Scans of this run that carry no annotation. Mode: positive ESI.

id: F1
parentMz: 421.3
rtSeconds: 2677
mz_array: [182.6,211.0,217.7,222.1,254.1,347.7,360.1,408.4,416.0,419.2,419.3,419.7,421.2,421.3,421.4]
intensity_array: [23,32,9,20,4,12,24,10,4,30,27,18,13,100,16]

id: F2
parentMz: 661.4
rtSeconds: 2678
mz_array: [181.8,224.5,266.9,327.3,362.9,463.1,477.3,496.3,517.4,569.1,657.4,658.5,659.6,659.6,661.3,661.3,661.4,661.5]
intensity_array: [19,10,11,14,9,11,11,12,14,13,14,10,18,11,12,12,100,22]

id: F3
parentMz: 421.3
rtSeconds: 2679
mz_array: [162.6,163.3,164.0,283.4,353.2,361.3,395.4,418.3,419.2,421.2,421.3]
intensity_array: [2,7,17,10,14,16,6,9,7,18,100]

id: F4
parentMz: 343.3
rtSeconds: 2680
mz_array: [114.1,151.2,182.0,183.7,184.0,184.1,184.8,201.1,225.6,264.3,264.3,274.7,340.7,341.1,341.2,343.2,343.2,343.3]
intensity_array: [27,30,32,20,23,56,19,34,30,100,22,28,24,31,26,29,32,32]

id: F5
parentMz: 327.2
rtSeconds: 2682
mz_array: [47.0,144.2,180.1,194.2,198.1,264.3,325.1,327.2,327.3,327.4,327.5]
intensity_array: [33,30,25,11,10,32,34,100,22,23,13]

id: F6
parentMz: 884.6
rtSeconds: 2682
mz_array: [131.1,147.0,184.1,262.0,609.5,697.5,698.5,702.4,768.5,821.5,880.5,880.6,881.6,881.8,882.1,882.6,884.6,884.7]
intensity_array: [21,22,29,22,23,38,30,24,24,30,23,43,60,28,29,53,100,22]

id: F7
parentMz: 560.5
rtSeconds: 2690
mz_array: [113.1,113.3,182.9,184.2,261.1,263.9,280.2,339.1,377.1,407.5,504.2,540.4,552.4,557.4,558.4,560.5,560.6,560.7]
intensity_array: [5,5,5,7,5,6,6,6,7,6,5,5,7,5,6,100,9,5]

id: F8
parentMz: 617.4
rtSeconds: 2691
mz_array: [208.7,262.2,339.3,421.4,478.4,492.4,519.4,526.7,571.4,573.4,579.9,610.4,615.4,615.5,615.5,615.7,617.4,617.5]
intensity_array: [18,21,15,15,20,14,15,18,14,11,17,20,17,25,14,17,100,19]

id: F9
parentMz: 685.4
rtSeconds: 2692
mz_array: [45.4,164.0,180.5,184.1,237.2,311.3,349.0,374.2,464.3,549.5,617.5,618.5,618.5,681.0,683.5,683.6,685.4,685.4]
intensity_array: [23,27,17,21,19,27,16,16,25,52,17,21,18,18,21,17,17,100]

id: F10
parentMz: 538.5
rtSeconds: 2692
mz_array: [50.2,122.9,136.5,137.1,248.2,252.3,264.3,265.3,266.3,282.3,310.3,502.5,503.5,503.8,520.5,520.6,521.5,522.5]
intensity_array: [9,9,9,10,9,9,100,58,9,11,10,15,14,10,64,11,27,16]

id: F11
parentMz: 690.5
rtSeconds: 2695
mz_array: [45.9,75.9,96.1,123.1,136.1,175.5,184.1,201.2,227.1,282.3,299.3,308.7,311.3,325.8,549.5,550.5,550.5,690.5]
intensity_array: [25,20,20,31,22,23,100,22,19,24,22,33,27,28,72,50,42,24]

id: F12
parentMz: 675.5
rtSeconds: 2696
mz_array: [91.1,111.0,125.0,132.6,149.9,164.7,184.1,184.6,185.1,310.4,381.2,505.4,598.9,613.4,649.0,673.5,675.5,675.5]
intensity_array: [19,15,20,23,19,16,100,15,19,16,16,14,14,14,24,15,17,27]

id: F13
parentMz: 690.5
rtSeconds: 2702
mz_array: [97.1,104.1,121.1,137.1,147.0,152.4,184.1,185.1,214.2,219.2,237.2,247.3,549.5,550.5,551.5,672.4,687.4,690.5]
intensity_array: [27,28,27,33,39,37,95,38,36,27,32,35,100,53,50,30,37,86]

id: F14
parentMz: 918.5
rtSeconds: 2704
mz_array: [383.3,499.3,577.5,599.5,600.6,723.5,725.6,756.5,782.6,783.6,793.5,795.5,795.5,827.3,850.6,854.6,915.7,918.6]
intensity_array: [63,73,94,76,61,100,62,80,89,86,58,58,59,62,89,90,73,96]

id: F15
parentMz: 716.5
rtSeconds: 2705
mz_array: [97.1,184.1,265.3,282.3,300.3,538.5,542.5,556.5,557.5,558.5,575.5,575.6,576.5,577.5,703.6,712.5,714.5,716.5]
intensity_array: [7,100,7,14,8,9,8,23,25,9,33,7,16,10,13,8,8,10]

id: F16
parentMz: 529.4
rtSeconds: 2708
mz_array: [147.8,262.1,262.1,285.1,374.8,415.7,459.4,487.3,490.0,525.3,526.0,526.3,527.0,527.3,527.6,529.4,529.4]
intensity_array: [12,11,7,2,8,16,13,19,12,13,6,12,16,15,6,100,33]

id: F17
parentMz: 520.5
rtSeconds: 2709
mz_array: [108.4,146.1,148.0,219.2,252.3,252.3,264.3,265.3,282.3,327.3,389.7,452.4,500.9,502.5,504.5,518.3,518.4,520.5]
intensity_array: [5,29,49,43,40,34,100,46,31,35,34,36,43,27,9,40,53,59]

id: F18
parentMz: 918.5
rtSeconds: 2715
mz_array: [147.0,165.0,184.1,261.1,577.5,599.5,717.1,724.5,725.6,782.6,783.5,788.5,812.3,850.6,852.5,855.5,910.9,918.6]
intensity_array: [55,45,36,35,76,72,56,34,53,100,56,39,51,34,50,37,61,37]

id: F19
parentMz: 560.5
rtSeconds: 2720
mz_array: [161.8,329.2,359.4,369.8,370.1,422.9,437.7,512.8,517.2,522.3,547.0,552.8,558.4,558.4,558.5,560.4,560.4,560.5]
intensity_array: [5,5,4,5,4,5,4,5,4,4,4,5,5,5,6,5,7,100]

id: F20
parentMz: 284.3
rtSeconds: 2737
mz_array: [197.1,221.6,269.2,273.9,282.2,284.3,284.3]
intensity_array: [21,9,14,25,15,100,17]

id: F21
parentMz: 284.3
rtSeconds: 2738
mz_array: [71.1,140.1,284.3,284.5,284.6,284.6]
intensity_array: [3,19,100,9,9,12]

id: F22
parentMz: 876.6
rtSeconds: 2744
mz_array: [147.0,184.1,332.0,337.1,468.3,593.2,624.5,626.6,697.5,697.5,708.6,749.5,808.6,810.7,835.6,856.6,872.5,876.6]
intensity_array: [100,45,30,29,34,31,34,29,48,41,33,38,40,29,32,33,28,60]

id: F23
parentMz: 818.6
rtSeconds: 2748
mz_array: [60.1,124.1,147.0,184.1,577.5,599.5,600.5,633.5,650.5,723.5,725.5,756.6,782.6,783.6,787.6,808.6,808.6,818.6]
intensity_array: [17,18,64,100,28,23,19,17,18,32,17,17,84,69,18,18,20,19]

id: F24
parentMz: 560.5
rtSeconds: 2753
mz_array: [217.1,233.7,257.4,306.0,389.2,410.2,438.1,466.5,474.4,485.8,488.7,520.5,542.5,548.6,558.3,560.4,560.5,560.8]
intensity_array: [2,2,2,2,2,2,2,2,2,2,2,2,2,2,2,2,100,2]

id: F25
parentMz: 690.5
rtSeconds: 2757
mz_array: [111.1,111.1,184.1,184.1,239.3,311.2,360.2,429.3,468.3,549.5,550.5,550.5,613.8,614.2,685.0,687.5,690.3,690.5]
intensity_array: [19,20,65,33,27,20,19,20,21,88,21,35,20,21,22,25,32,100]

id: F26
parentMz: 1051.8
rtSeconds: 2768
mz_array: [95.1,154.5,599.5,600.5,703.6,723.5,725.6,727.2,760.6,778.5,778.6,782.6,782.7,783.1,783.1,783.6,784.6,784.6]
intensity_array: [10,11,11,9,8,9,10,9,8,10,8,100,12,16,8,31,13,8]

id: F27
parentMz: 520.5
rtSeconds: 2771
mz_array: [135.1,138.1,194.6,210.2,241.4,248.2,252.3,255.3,264.3,265.3,266.3,282.3,282.3,308.2,490.5,502.5,517.4,520.5]
intensity_array: [15,16,19,17,17,14,15,19,100,35,16,18,16,15,26,33,17,78]

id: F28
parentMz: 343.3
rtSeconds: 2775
mz_array: [45.3,123.1,125.0,132.4,184.1,185.1,186.1,203.4,239.2,262.3,264.3,265.0,265.3,266.3,341.2,343.2]
intensity_array: [35,22,39,5,100,23,21,16,26,25,64,14,41,36,36,41]

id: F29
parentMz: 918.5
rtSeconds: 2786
mz_array: [147.0,184.1,264.3,296.0,577.5,599.5,601.4,647.5,663.3,724.5,725.5,782.6,782.7,783.6,784.6,850.5,852.6,918.5]
intensity_array: [26,18,15,13,18,33,12,12,12,12,18,100,14,41,30,15,14,17]

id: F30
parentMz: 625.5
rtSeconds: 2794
mz_array: [271.8,330.9,363.2,464.3,483.4,497.4,559.6,560.5,561.5,561.5,562.2,579.3,579.5,595.3,623.2,625.2,625.4,625.5]
intensity_array: [8,12,9,9,10,10,8,47,29,12,8,7,10,11,11,11,9,100]

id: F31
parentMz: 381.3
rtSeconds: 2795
mz_array: [106.9,127.9,141.7,172.0,379.2,379.3,381.3,381.3]
intensity_array: [23,18,26,24,26,22,16,100]

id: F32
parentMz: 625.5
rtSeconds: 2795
mz_array: [148.1,149.1,195.1,312.3,346.5,353.9,371.2,437.7,498.3,540.4,557.4,560.5,561.5,622.4,623.4,625.5,625.5,625.6]
intensity_array: [6,7,8,6,8,7,8,8,7,8,10,45,14,7,15,100,7,8]

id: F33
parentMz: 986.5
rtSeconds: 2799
mz_array: [79.2,147.0,184.1,279.9,394.5,560.5,625.5,723.5,725.6,782.6,783.6,783.6,784.6,785.5,850.6,851.6,852.5,854.6]
intensity_array: [36,40,27,35,36,100,37,33,55,96,42,32,38,28,83,87,36,27]

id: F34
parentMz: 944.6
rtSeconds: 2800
mz_array: [147.0,311.2,405.3,570.5,625.5,725.6,741.6,749.5,756.5,783.6,807.5,807.7,808.6,809.6,832.6,850.5,877.6,941.6]
intensity_array: [59,35,29,31,67,42,29,61,33,33,42,31,67,100,33,31,33,37]

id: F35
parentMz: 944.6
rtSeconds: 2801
mz_array: [90.4,147.0,173.4,260.0,405.4,499.9,625.5,626.5,666.5,726.6,748.5,749.5,750.5,808.6,809.6,877.6,944.4,944.6]
intensity_array: [40,35,35,41,65,35,82,36,34,41,45,83,59,100,88,35,39,59]

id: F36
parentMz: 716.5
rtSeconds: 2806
mz_array: [151.1,184.1,219.2,237.2,265.3,280.3,542.5,568.0,574.3,575.5,576.5,576.5,577.5,578.5,703.6,713.5,714.5,716.5]
intensity_array: [15,100,14,16,15,18,14,15,15,41,19,21,27,17,15,18,21,15]

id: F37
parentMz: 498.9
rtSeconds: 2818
mz_array: [49.5,71.1,141.0,159.0,202.8,226.7,226.9,227.0,227.0,228.0,237.1,258.0,294.9,362.9,363.9,450.9,463.3,498.7]
intensity_array: [26,21,22,69,26,26,38,100,45,25,37,35,31,21,38,26,23,25]

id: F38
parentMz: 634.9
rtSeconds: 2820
mz_array: [91.0,136.0,159.0,164.1,197.2,227.0,357.2,362.9,363.9,430.9,431.0,498.9,503.2,508.8,631.4,632.4,633.3,634.5]
intensity_array: [35,38,100,37,27,79,27,50,29,34,34,31,25,34,39,38,43,30]

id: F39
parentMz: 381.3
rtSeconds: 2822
mz_array: [175.0,175.8,207.2,227.0,242.9,244.0,290.2,294.0,301.1,315.2,316.2,343.1,379.3,379.3,381.3,381.5]
intensity_array: [27,15,27,19,31,31,22,22,8,22,36,18,31,24,100,23]

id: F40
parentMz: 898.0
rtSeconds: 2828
mz_array: [147.0,159.0,378.9,625.5,723.5,726.6,760.5,761.5,782.6,783.6,798.6,808.6,809.6,810.6,850.6,851.6,876.6,894.6]
intensity_array: [24,28,26,26,28,25,20,32,100,31,23,66,22,20,38,22,30,21]

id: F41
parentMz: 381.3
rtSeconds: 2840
mz_array: [53.1,108.0,145.1,174.0,174.1,203.7,243.9,264.3,275.8,323.2,323.4,343.2,378.3,379.1,379.3,379.4,381.3,381.3]
intensity_array: [37,37,25,5,30,28,32,28,5,20,5,20,33,31,100,46,33,44]

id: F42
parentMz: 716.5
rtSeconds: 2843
mz_array: [91.3,94.1,130.1,147.0,165.2,168.5,184.1,209.2,227.0,245.3,248.2,351.2,446.9,575.5,576.5,577.5,697.6,703.6]
intensity_array: [27,26,26,46,26,29,82,34,26,29,27,34,27,100,33,54,34,29]

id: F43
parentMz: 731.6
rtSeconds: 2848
mz_array: [144.8,160.2,179.4,184.1,185.1,193.1,544.5,553.5,625.0,667.5,725.6,728.5,728.6,729.4,729.6,731.5,731.6,731.6]
intensity_array: [9,7,8,100,18,8,9,8,7,9,10,17,10,7,9,10,8,12]

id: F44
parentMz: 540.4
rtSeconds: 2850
mz_array: [149.0,159.0,160.0,174.9,253.3,264.3,265.3,282.3,304.2,404.0,404.9,504.5,520.5,521.5,523.4,538.8,540.2,540.4]
intensity_array: [14,16,20,17,13,45,23,15,13,16,21,13,58,15,18,15,17,100]

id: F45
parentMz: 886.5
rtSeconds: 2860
mz_array: [104.1,121.1,149.1,179.1,187.2,283.6,403.8,465.1,649.8,665.5,701.6,701.6,702.5,742.1,743.4,779.0,796.8,886.6]
intensity_array: [29,28,29,27,31,31,27,29,30,28,100,29,36,27,31,33,32,70]

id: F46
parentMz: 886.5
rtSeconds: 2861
mz_array: [123.1,129.1,153.1,195.1,203.2,217.2,343.3,378.1,507.2,527.3,538.9,577.5,596.9,699.5,702.6,703.6,882.6,886.6]
intensity_array: [36,36,40,38,45,37,40,46,38,40,38,41,47,50,80,46,41,100]

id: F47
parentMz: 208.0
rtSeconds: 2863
mz_array: [80.9,105.0,121.0,126.0,129.1,134.9,149.0,157.0,162.0,167.0,167.6,171.0,173.5,178.0,178.5,185.0,185.5,198.7]
intensity_array: [51,72,51,100,54,50,90,51,50,83,74,54,49,50,60,78,48,55]

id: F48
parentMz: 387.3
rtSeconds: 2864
mz_array: [173.4,273.1,290.1,295.2,302.9,318.9,328.9,338.9,339.4,343.8,346.9,354.9,356.1,359.5,364.7,378.3,379.3,382.9]
intensity_array: [49,43,58,42,42,100,46,48,77,45,55,51,49,48,45,46,68,45]

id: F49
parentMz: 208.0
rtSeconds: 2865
mz_array: [92.3,126.0,139.0,145.9,151.0,157.0,157.7,158.0,158.0,165.4,167.0,167.0,171.0,175.0,181.0,181.4,185.0,190.0]
intensity_array: [26,70,46,26,27,29,26,27,27,29,100,40,34,42,29,26,93,27]

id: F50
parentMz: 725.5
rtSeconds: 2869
mz_array: [137.1,184.1,185.1,279.3,406.2,537.4,538.8,542.5,544.5,584.8,607.1,612.1,614.2,640.5,666.5,677.8,679.2,725.6]
intensity_array: [21,52,22,20,20,20,29,26,26,22,19,21,20,19,28,20,25,100]

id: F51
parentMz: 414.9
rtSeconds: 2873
mz_array: [163.0,243.6,321.2,322.3,337.2,339.2,340.2,342.9,352.9,357.2,362.8,370.8,370.9,371.3,371.8,372.3,380.3,385.7]
intensity_array: [31,32,58,32,44,81,47,31,32,52,33,34,42,82,78,100,72,34]

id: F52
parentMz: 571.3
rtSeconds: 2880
mz_array: [68.5,164.2,287.0,395.1,434.8,438.9,454.7,472.2,494.8,509.4,518.6,518.8,521.6,522.1,523.7,555.3,569.7,571.3]
intensity_array: [29,27,27,28,27,27,32,36,29,29,31,28,36,32,29,29,29,100]

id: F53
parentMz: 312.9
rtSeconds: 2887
mz_array: [158.9,175.3,205.9,239.9,267.9,272.4,273.9,276.9,280.9,281.4,288.9,292.0,294.9,295.9,296.9,298.8,312.9,313.0]
intensity_array: [26,24,26,25,29,31,27,57,25,25,35,25,100,61,47,28,57,26]

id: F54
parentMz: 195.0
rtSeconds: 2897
mz_array: [94.1,109.0,116.0,121.0,134.9,135.5,137.0,139.0,152.9,155.0,157.0,157.0,161.5,163.0,165.0,175.0,185.0,194.9]
intensity_array: [35,33,31,31,32,33,31,100,38,30,34,82,37,35,43,33,60,41]

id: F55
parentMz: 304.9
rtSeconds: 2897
mz_array: [83.2,94.3,121.1,133.4,193.4,217.4,229.9,234.9,245.9,261.4,263.9,268.2,273.5,274.5,274.9,281.9,292.0,295.4]
intensity_array: [48,48,50,52,46,43,48,45,58,49,58,48,49,49,46,100,53,47]

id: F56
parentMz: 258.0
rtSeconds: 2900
mz_array: [90.1,148.0,159.0,171.0,191.0,198.9,200.9,216.9,217.9,217.9,223.0,224.0,235.0,238.0,238.5,252.4,253.0,258.0]
intensity_array: [23,25,26,23,25,49,26,47,24,23,23,27,100,23,26,23,44,33]

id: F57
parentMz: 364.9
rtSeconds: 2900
mz_array: [75.6,212.9,230.9,234.9,256.9,269.9,296.9,300.9,302.9,303.9,313.2,315.8,316.4,321.4,322.9,329.9,353.1,356.4]
intensity_array: [47,51,45,49,52,48,42,51,51,48,61,47,52,49,57,100,50,48]

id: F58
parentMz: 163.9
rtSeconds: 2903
mz_array: [65.4,104.0,105.9,120.5,122.0,122.1,125.0,126.0,134.0,136.0,137.1,141.5,143.0,143.0,146.0,149.5,160.0,164.0]
intensity_array: [39,36,41,42,34,34,100,67,37,44,39,47,48,36,37,39,36,80]

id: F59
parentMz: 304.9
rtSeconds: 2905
mz_array: [150.9,199.4,201.0,224.9,229.9,236.9,237.9,243.4,243.9,245.9,246.4,248.4,263.9,264.9,269.9,270.5,273.9,275.0]
intensity_array: [48,55,51,58,60,50,48,60,49,100,48,48,91,50,49,61,50,55]

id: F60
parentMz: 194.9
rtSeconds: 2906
mz_array: [98.0,121.0,129.0,139.0,140.6,141.5,153.5,156.5,157.0,164.5,168.0,168.5,173.1,175.0,179.0,180.0,189.0,195.0]
intensity_array: [31,59,35,60,34,32,42,37,89,31,38,31,52,100,42,58,34,42]

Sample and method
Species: Mus musculus
MS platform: maXis
This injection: material: intestine
Data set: Autism MIA mouse model 20140808
Tags: proteomics
MassIVE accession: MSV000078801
